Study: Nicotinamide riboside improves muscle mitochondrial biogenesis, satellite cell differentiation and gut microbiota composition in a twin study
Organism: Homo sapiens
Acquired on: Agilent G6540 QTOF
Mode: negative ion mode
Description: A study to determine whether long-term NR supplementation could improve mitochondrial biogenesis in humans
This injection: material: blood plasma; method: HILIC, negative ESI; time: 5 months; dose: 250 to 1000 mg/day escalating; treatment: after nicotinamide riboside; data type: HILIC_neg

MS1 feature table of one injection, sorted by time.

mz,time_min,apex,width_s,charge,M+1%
442.995,4.45,8.9e2,9,-,-
554.999,4.46,1.1e3,24,-,-
531.002,4.46,1.1e3,17,-,-
655.001,4.46,1.1e3,14,-,-
274.996,4.46,1.1e3,9,-,-
602.998,4.46,1.1e3,10,-,-
461.001,4.46,1.0e3,4,-,-
805.006,4.46,9.1e2,42,-,-
600.994,4.47,1.1e3,16,-,-
362.990,4.47,1.0e3,8,-,-
312.993,4.47,1.0e3,8,-,-
694.995,4.47,1.0e3,19,-,-
644.996,4.47,1.0e3,10,-,-
665.005,4.47,9.9e2,6,-,-
627.006,4.47,9.3e2,5,-,-
500.995,4.48,1.2e3,13,-,-
453.000,4.48,1.1e3,9,-,-
530.992,4.48,1.0e3,9,-,-
773.007,4.48,9.2e2,13,-,-
226.994,4.49,1.4e3,13,-,-
584.997,4.49,1.2e3,40,-,-
534.996,4.49,1.2e3,10,-,-
468.990,4.49,1.1e3,4,-,-
378.998,4.49,1.1e3,11,-,-
613.000,4.49,1.0e3,12,-,-
767.006,4.49,9.3e2,18,-,-
670.998,4.49,9.0e2,4,-,-
340.996,4.50,1.1e3,13,-,-
423.005,4.50,1.1e3,8,-,-
482.994,4.50,1.1e3,4,-,-
647.005,4.50,1.0e3,5,-,-
669.001,4.50,9.4e2,11,-,-
674.999,4.50,9.2e2,9,-,-
434.993,4.51,1.3e3,11,-,-
396.994,4.51,1.2e3,11,-,-
544.988,4.51,1.0e3,8,-,-
536.993,4.51,9.3e2,6,-,-
624.995,4.51,9.0e2,4,-,-
473.003,4.52,1.0e3,5,-,-
334.989,4.52,9.9e2,5,-,-
432.993,4.54,1.1e3,6,-,-
581.000,4.54,1.1e3,9,-,-
679.004,4.54,1.0e3,13,-,-
386.985,4.54,9.9e2,3,-,-
791.003,4.54,9.8e2,4,-,-
621.001,4.54,9.0e2,13,-,-
733.004,4.54,8.9e2,13,-,-
450.985,4.55,1.1e3,3,-,-
644.987,4.55,9.7e2,4,-,-
280.982,4.55,9.4e2,6,-,-
318.985,4.56,1.1e3,2,-,-
455.000,4.56,1.1e3,9,-,-
1540.720,4.65,9.7e2,7,-,-
894.840,4.66,1.0e3,12,-,-
1234.781,4.66,9.4e2,10,-,-
1268.771,4.67,1.5e3,9,-,-
1166.792,4.67,1.0e3,10,-,-
1200.784,4.68,1.4e3,9,-,-
1030.813,4.68,9.4e2,10,-,-
370.995,4.69,1.1e3,11,-,-
1336.758,4.69,1.0e3,10,-,-
1098.801,4.69,9.5e2,9,-,-
758.872,4.70,9.8e2,4,-,-
312.988,4.72,9.1e2,4,-,-
550.997,4.75,9.8e2,17,-,-
336.990,4.75,9.3e2,15,-,-
470.993,4.75,9.2e2,21,-,-
324.993,4.76,9.9e2,5,-,-
635.003,4.76,9.6e2,4,-,-
283.002,4.76,9.1e2,6,-,-
548.996,4.77,1.1e3,20,-,-
516.997,4.78,1.1e3,45,-,-
501.000,4.78,1.1e3,7,-,-
396.993,4.78,1.1e3,35,-,-
423.002,4.78,1.1e3,6,-,-
478.995,4.78,9.7e2,5,-,-
276.992,4.78,9.5e2,7,-,-
668.999,4.78,9.4e2,9,-,-
505.002,4.78,8.9e2,6,-,-
332.996,4.79,1.1e3,7,-,-
256.987,4.79,1.0e3,12,-,-
144.991,4.79,1.0e3,13,-,-
602.998,4.79,9.4e2,7,-,-
438.998,4.80,1.0e3,17,-,-
296.996,4.80,9.3e2,17,-,-
436.994,4.80,9.2e2,12,-,-
280.983,4.80,9.0e2,6,-,-
518.990,4.81,1.1e3,16,-,-
567.001,4.81,1.0e3,6,-,-
384.996,4.81,9.0e2,11,-,-
366.999,4.82,9.7e2,7,-,-
438.992,4.82,9.2e2,7,-,-
368.988,4.83,9.6e2,5,-,-
274.989,4.83,9.1e2,4,-,-
318.987,4.84,1.2e3,8,-,-
300.991,4.84,1.0e3,13,-,-
430.989,4.84,9.0e2,11,-,-
391.000,4.85,1.2e3,13,-,-
276.995,4.85,1.2e3,6,-,-
314.990,4.85,1.1e3,27,-,-
